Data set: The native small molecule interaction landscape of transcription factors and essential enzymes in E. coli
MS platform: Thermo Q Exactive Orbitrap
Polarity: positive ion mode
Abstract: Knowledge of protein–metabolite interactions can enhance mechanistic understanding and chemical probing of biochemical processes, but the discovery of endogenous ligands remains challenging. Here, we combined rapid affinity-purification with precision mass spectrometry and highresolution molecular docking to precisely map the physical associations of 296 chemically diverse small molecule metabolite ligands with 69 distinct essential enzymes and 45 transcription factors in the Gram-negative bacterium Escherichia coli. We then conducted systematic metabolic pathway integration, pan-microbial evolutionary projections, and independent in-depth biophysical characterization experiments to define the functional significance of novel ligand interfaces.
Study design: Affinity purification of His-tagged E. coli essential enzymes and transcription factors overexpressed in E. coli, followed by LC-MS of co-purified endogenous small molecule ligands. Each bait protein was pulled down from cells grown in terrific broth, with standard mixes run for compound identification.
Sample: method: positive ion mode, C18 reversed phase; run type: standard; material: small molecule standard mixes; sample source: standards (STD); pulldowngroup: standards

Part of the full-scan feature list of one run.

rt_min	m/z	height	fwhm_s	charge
4.36	369.348	3.9e4	6	-
4.36	353.232	3.0e4	75	-
4.36	345.169	2.6e4	9	-
4.36	369.227	2.6e4	10	-
4.36	310.238	2.2e4	7	-
4.38	233.106	1.9e5	10	-
4.38	291.072	1.7e5	10	-
4.38	276.102	1.5e5	9	-
4.38	261.099	1.4e5	10	-
4.38	291.089	1.1e5	10	-
4.38	247.122	1.0e5	10	-
4.38	373.253	6.7e4	4	-
4.38	304.098	6.6e4	8	-
4.38	259.063	5.8e4	6	-
4.38	285.118	5.8e4	8	-
4.38	290.118	5.5e4	8	-
4.38	323.098	5.4e4	7	-
4.38	262.097	5.2e4	7	-
4.38	318.114	5.2e4	7	-
4.38	275.115	5.0e4	7	-
4.38	228.196	4.8e4	7	-
4.38	265.159	4.7e4	9	-
4.38	299.134	4.1e4	6	-
4.38	251.144	3.9e4	6	-
4.38	348.217	3.8e4	6	-
4.38	261.138	3.5e4	7	-
4.38	353.177	2.9e4	6	-
4.38	322.090	2.8e4	8	-
4.38	323.222	2.7e4	16	-
4.38	165.164	2.6e4	7	-
4.40	360.233	1.3e5	8	-
4.40	328.145	1.3e5	8	-
4.40	391.210	9.9e4	5	-
4.40	269.139	9.7e4	8	-
4.40	271.133	9.2e4	7	-
4.40	226.952	8.7e4	6	-
4.40	403.275	8.1e4	7	-
4.40	211.170	6.7e4	49	-
4.40	259.131	6.5e4	4	-
4.40	462.292	6.1e4	4	-
4.40	564.313	4.6e4	4	-
4.40	243.196	2.9e4	6	-
4.42	348.290	1.2e5	4	-
4.42	480.312	1.0e5	6	1
4.42	165.091	1.0e5	17	-
4.42	282.207	9.4e4	6	-
4.42	209.190	8.2e4	14	-
4.42	243.136	5.7e4	6	-
4.42	306.280	4.1e4	5	-
4.42	254.248	3.9e4	12	-
4.42	183.175	3.5e4	24	-
4.42	257.212	3.2e4	5	-
4.42	313.181	2.1e4	8	-
4.44	362.327	1.3e5	6	-
4.44	318.301	1.2e5	10	-
4.44	318.281	1.1e5	6	-
4.44	191.180	9.4e4	21	-
4.44	310.201	8.7e4	8	-
4.44	272.259	6.6e4	13	-
4.44	369.209	5.5e4	5	-
4.44	287.222	4.5e4	8	-
4.44	250.124	3.7e4	13	-
4.44	494.306	3.4e4	4	-
4.44	406.193	2.6e4	6	-
4.45	403.311	1.6e5	6	-
4.45	277.073	1.2e5	10	-
4.45	478.238	1.1e5	10	1
4.45	532.246	1.0e5	6	1
4.45	430.888	9.1e4	4	-
4.45	432.885	7.3e4	4	-
4.45	532.321	6.3e4	5	-
4.45	249.155	4.8e4	7	-
4.45	334.295	2.6e4	4	-
4.45	299.295	2.3e4	9	-
4.47	309.082	1.6e5	10	-
4.47	309.188	1.6e5	4	-
4.47	265.094	1.5e5	10	-
4.47	494.405	1.4e5	5	1
4.47	402.107	9.0e4	4	-
4.47	407.100	7.9e4	4	-
4.47	404.314	7.9e4	5	-
4.47	299.200	7.4e4	8	-
4.47	384.233	6.1e4	12	-
4.47	281.106	6.1e4	5	-
4.47	267.090	5.9e4	4	-
4.47	294.112	5.8e4	8	-
4.47	251.117	4.2e4	7	-
4.47	365.231	3.7e4	53	-
4.47	339.216	3.0e4	35	-
4.47	350.287	2.8e4	20	-
4.47	280.097	2.8e4	7	-
4.47	269.284	2.5e4	5	-
4.47	280.235	2.0e4	14	-
4.49	341.136	2.0e5	4	-
4.49	401.109	1.4e5	4	-
4.49	173.961	1.4e5	6	-
4.49	429.326	1.3e5	5	-
4.49	346.071	1.3e5	4	-
4.49	328.061	1.3e5	4	-
4.49	281.051	9.9e4	5	-
4.49	244.263	9.8e4	7	-
4.49	247.206	8.9e4	7	-
4.49	538.431	7.8e4	4	-
4.49	371.155	7.4e4	5	-
4.49	514.431	7.1e4	4	-
4.49	386.247	6.1e4	6	-
4.49	223.170	6.1e4	95	-
4.49	212.237	5.6e4	5	-
4.49	359.222	5.6e4	9	-
4.49	620.364	4.1e4	5	-
4.49	283.210	3.5e4	35	-
4.49	225.112	3.0e4	118	-
4.49	363.215	2.8e4	16	-
4.49	660.308	2.4e4	7	-
4.49	300.114	2.2e4	8	-
4.50	328.227	1.3e5	4	1
4.50	337.075	1.2e5	7	-
4.50	225.043	1.1e5	9	-
4.50	288.232	1.0e5	5	-
4.50	251.106	1.0e5	5	-
4.50	181.159	8.4e4	25	-
4.50	263.199	7.3e4	15	-
4.50	327.216	6.8e4	6	-
4.50	467.146	6.5e4	5	-
4.50	372.269	6.3e4	7	-
4.50	205.101	6.2e4	10	-
4.50	306.242	6.1e4	4	-
4.50	233.096	5.3e4	5	-
4.50	429.301	5.0e4	5	-
4.50	227.022	4.6e4	8	-
4.50	290.926	4.5e4	38	-
4.50	225.060	3.8e4	6	-
4.50	323.916	2.8e4	69	-
4.50	328.321	2.2e4	35	-
4.52	367.209	1.3e5	7	-
4.52	317.211	1.1e5	10	-
4.52	279.101	5.5e4	6	-
4.52	241.038	4.3e4	11	-
4.52	339.193	3.1e4	15	-
4.52	289.180	3.1e4	46	-
4.54	366.204	1.8e5	4	-
4.54	492.291	1.4e5	5	1
4.54	358.295	1.3e5	5	-
4.54	427.118	1.2e5	5	-
4.54	419.269	1.1e5	4	-
4.54	291.195	9.9e4	9	-
4.54	384.254	9.1e4	4	-
4.54	415.189	8.9e4	7	-
4.54	277.253	8.4e4	5	-
4.54	263.164	8.1e4	7	-
4.54	239.071	3.3e4	47	-
4.54	305.158	3.1e4	99	-
4.54	264.873	3.1e4	50	-
4.54	180.984	2.4e4	45	-
4.56	161.096	1.7e5	5	-
4.56	323.258	1.2e5	6	-
4.56	299.162	1.2e5	5	-
4.56	288.290	8.7e4	9	-
4.56	278.183	5.7e4	6	-
4.56	186.185	5.4e4	5	-
4.56	311.222	5.0e4	34	-
4.56	275.201	4.2e4	17	-
4.56	383.242	3.3e4	25	-
4.56	471.797	2.0e4	15	-
4.57	296.222	1.9e5	5	1
4.57	257.151	8.6e4	5	-
4.57	301.178	8.6e4	6	-
4.57	217.156	6.8e4	5	-
4.57	270.316	6.0e4	9	-
4.57	335.220	5.4e4	45	-
4.57	298.274	5.4e4	13	-
4.57	338.268	4.5e4	4	-
4.57	347.222	4.0e4	11	-
4.57	349.236	3.7e4	22	-
4.57	273.148	2.3e4	9	-
4.57	292.227	2.0e4	4	-
4.57	387.216	1.9e4	8	-
4.59	508.322	1.9e5	7	1
4.59	259.191	1.5e5	6	-
4.59	173.118	1.4e5	4	-
4.59	273.206	1.3e5	6	-
4.59	291.159	1.2e5	7	-
4.59	319.079	6.0e4	6	-
4.59	445.285	5.2e4	4	-
4.59	217.144	4.8e4	4	-
4.59	200.238	4.5e4	8	-
4.59	417.290	3.6e4	4	-
4.59	186.222	3.1e4	4	-
4.59	185.118	2.7e4	8	-
4.59	247.131	2.4e4	50	-
4.59	341.317	2.4e4	4	-
4.59	498.401	1.7e4	4	-
4.61	287.201	2.5e4	20	-
4.61	393.263	2.3e4	54	-
4.61	155.071	1.8e4	19	-
4.63	382.181	7.3e4	4	-
4.63	364.301	6.1e4	8	1
4.63	271.167	4.3e4	4	-
4.63	384.269	3.7e4	7	-
4.63	294.243	3.2e4	14	-
4.63	374.248	2.8e4	6	-
4.63	178.964	2.8e4	75	-
4.63	282.884	2.7e4	65	-
4.63	193.971	2.3e4	44	-
4.65	327.254	1.1e5	9	-
4.65	219.138	8.9e4	8	-
4.65	167.034	7.2e4	6	-
4.65	382.239	4.6e4	6	-
4.65	367.247	4.5e4	45	-
4.65	301.285	3.3e4	8	-
4.65	399.155	2.7e4	7	-
4.65	278.248	2.4e4	19	-
4.67	217.102	1.7e5	4	-
4.67	240.233	1.5e5	8	-
4.67	343.296	1.5e5	7	1
4.67	285.089	1.4e5	6	-
4.67	455.386	1.1e5	4	-
4.67	214.253	1.0e5	14	1
4.67	319.189	8.5e4	7	-
4.67	221.097	8.3e4	6	-
4.67	417.327	7.3e4	6	-
4.67	390.316	6.6e4	7	1
4.67	534.338	5.5e4	11	1
4.67	478.296	5.4e4	4	1
4.68	313.134	6.7e4	4	-
4.68	366.262	5.2e4	8	-
4.68	326.270	3.8e4	9	-
4.68	289.216	3.0e4	51	-
4.70	456.327	1.3e5	7	1
4.70	231.138	1.9e4	6	-
4.72	205.196	2.0e5	7	1
4.72	372.233	1.9e5	11	1
4.72	519.338	8.1e4	6	1
4.72	521.296	6.6e4	4	-
4.72	365.137	4.6e4	4	-
4.72	361.201	2.4e4	16	-
4.72	207.103	1.9e4	4	-
4.72	159.138	1.9e4	7	-
4.72	301.059	1.5e4	8	-
4.74	288.254	1.3e5	7	-
4.74	187.170	1.3e5	6	-
4.74	263.095	7.2e4	6	-
4.74	259.100	6.3e4	4	-
4.74	371.163	1.8e4	6	-
4.76	291.126	9.2e4	4	-
4.76	433.321	7.7e4	6	-
4.76	244.206	7.6e4	6	-
4.76	484.301	6.2e4	6	-
4.76	545.354	6.0e4	7	-
4.76	506.307	4.7e4	4	-
4.76	287.164	3.4e4	16	-
4.76	270.251	3.1e4	7	-
4.76	344.227	2.4e4	42	-
4.76	242.285	1.5e4	10	-
4.78	340.228	8.6e4	9	1
4.78	291.230	6.5e4	7	-
4.78	207.175	6.1e4	30	-
4.78	353.251	4.0e4	76	-
4.78	417.140	3.9e4	10	-
4.78	327.202	3.1e4	60	-
4.78	289.154	2.9e4	6	-
4.78	423.274	1.5e4	9	-
4.80	262.217	1.4e5	4	-
4.80	221.154	1.0e5	9	-
4.80	228.269	8.2e4	20	-
4.80	339.126	7.6e4	6	-
4.80	223.097	7.5e4	8	-
4.80	310.201	7.5e4	8	-
4.80	165.128	6.6e4	11	-
4.80	431.156	5.7e4	12	-
4.80	335.166	4.8e4	12	-
4.80	231.175	3.5e4	7	-
4.80	375.217	3.0e4	22	-
4.80	305.211	2.7e4	82	-
4.80	321.204	2.3e4	36	-
4.80	377.268	2.3e4	62	-
4.80	333.243	1.8e4	13	-
4.81	335.126	1.6e5	6	-
4.81	313.144	1.2e5	6	-
4.81	522.338	4.9e4	7	-
4.81	230.191	3.9e4	4	-
4.81	357.205	1.9e4	9	-
4.83	368.259	5.2e4	4	-
4.83	357.147	2.5e4	8	-
4.83	299.222	2.2e4	30	-
4.85	191.086	1.9e5	6	1
4.85	150.027	1.4e5	7	-
4.85	315.196	1.4e5	7	-
4.85	181.050	1.1e5	8	-
4.85	355.267	9.0e4	79	1
4.85	406.108	5.7e4	6	-
4.85	324.217	5.5e4	7	-
4.85	374.233	5.3e4	9	-
4.85	463.332	5.2e4	6	-
4.85	285.221	5.2e4	18	-
4.85	363.112	5.1e4	6	-
4.85	314.212	4.1e4	8	-
4.85	285.168	2.6e4	4	-
4.85	381.263	2.4e4	20	-
4.85	378.316	2.3e4	4	-
4.87	303.194	1.1e5	8	-
4.87	383.205	7.5e4	7	-
4.87	239.095	5.1e4	6	-
4.87	361.223	4.5e4	4	-
4.87	336.252	3.7e4	11	-
4.87	453.860	2.2e4	32	-
4.87	219.102	2.0e4	16	-
4.87	185.081	1.9e4	14	-
4.89	285.243	1.9e5	10	1
4.89	296.259	1.8e5	16	-
4.89	233.154	1.3e5	7	-
4.89	492.312	7.0e4	6	1
4.89	318.241	5.6e4	16	1
4.89	225.222	5.2e4	14	-
4.89	301.238	4.3e4	6	-
4.89	273.091	2.9e4	4	-
4.89	217.195	2.7e4	44	-
4.89	482.285	2.6e4	4	-
4.89	312.290	2.4e4	10	-
4.89	660.309	2.0e4	31	-
4.89	241.199	1.8e4	31	-
4.89	249.112	1.6e4	9	-
4.91	273.185	6.1e4	8	-
4.91	500.295	4.5e4	4	-
4.91	320.257	3.5e4	14	-
4.91	351.091	2.1e4	22	-
4.91	311.148	1.5e4	11	-
4.91	193.195	1.5e4	9	-
4.92	330.243	9.4e4	6	-
4.92	411.095	8.2e4	6	-
4.92	372.275	8.0e4	8	1
4.92	394.257	6.9e4	6	1
4.92	288.233	6.4e4	7	-
4.92	281.052	6.0e4	8	-
4.92	300.061	5.2e4	8	-
4.92	313.078	4.8e4	7	-
4.92	301.059	3.7e4	7	-
4.92	326.270	3.3e4	10	-
4.92	181.071	3.1e4	10	-
4.92	239.059	3.1e4	4	-
4.92	227.023	2.9e4	14	-
4.92	356.070	2.8e4	11	-
4.92	261.149	2.2e4	10	-
4.92	352.283	1.7e4	8	-
4.92	264.241	1.7e4	7	-
4.94	399.251	8.5e4	6	-
4.94	289.157	7.7e4	6	-
4.94	395.241	7.7e4	11	-
4.94	244.206	6.9e4	6	-
4.94	249.164	6.2e4	6	-
4.94	355.249	4.8e4	9	-
4.94	179.086	4.4e4	4	-
4.94	298.082	4.3e4	7	-
4.94	366.243	2.2e4	7	-
4.96	226.952	1.9e5	9	-
4.96	244.228	8.6e4	9	-
4.96	215.143	6.7e4	7	-
4.96	325.214	4.2e4	12	-
4.96	158.964	3.5e4	10	-
4.96	193.131	3.5e4	26	-
4.96	304.236	2.1e4	20	-
4.96	319.264	1.8e4	13	-
4.98	583.312	4.6e4	6	-
4.98	225.092	2.2e4	4	-
4.98	231.138	1.6e4	7	-
5.00	206.167	1.8e5	6	-
5.00	217.159	2.9e4	56	-
5.00	346.331	2.6e4	4	-
5.00	300.290	2.3e4	19	-
5.00	257.248	1.8e4	8	-
5.00	296.230	1.7e4	8	-
5.00	277.142	1.6e4	21	-
5.00	297.132	1.5e4	16	-
5.00	226.152	1.4e4	7	-
5.02	303.232	9.7e4	26	-
5.02	349.182	6.7e4	17	-
5.02	442.313	5.0e4	4	-
5.02	519.145	4.5e4	8	-
5.02	339.289	4.0e4	11	-
5.02	371.163	3.1e4	11	-
5.02	379.247	2.9e4	48	-
5.02	251.976	1.7e4	24	-
5.04	436.301	1.6e5	13	1
5.04	394.236	1.1e5	4	-
5.04	337.256	7.5e4	84	-
5.04	257.211	5.3e4	11	-
5.04	323.241	2.8e4	60	-
5.04	460.302	2.6e4	4	-
5.04	389.233	1.8e4	7	-
5.05	310.238	1.6e5	7	1
5.05	181.086	9.7e4	8	-
5.05	276.233	2.7e4	9	-
5.05	173.154	2.2e4	13	-
5.05	257.194	1.8e4	13	-
5.07	217.144	3.3e4	4	-
5.07	309.132	2.1e4	31	-
5.07	211.096	1.9e4	26	-
5.07	358.285	1.9e4	10	-
5.09	257.151	1.4e5	6	-
5.09	273.206	1.3e5	7	-
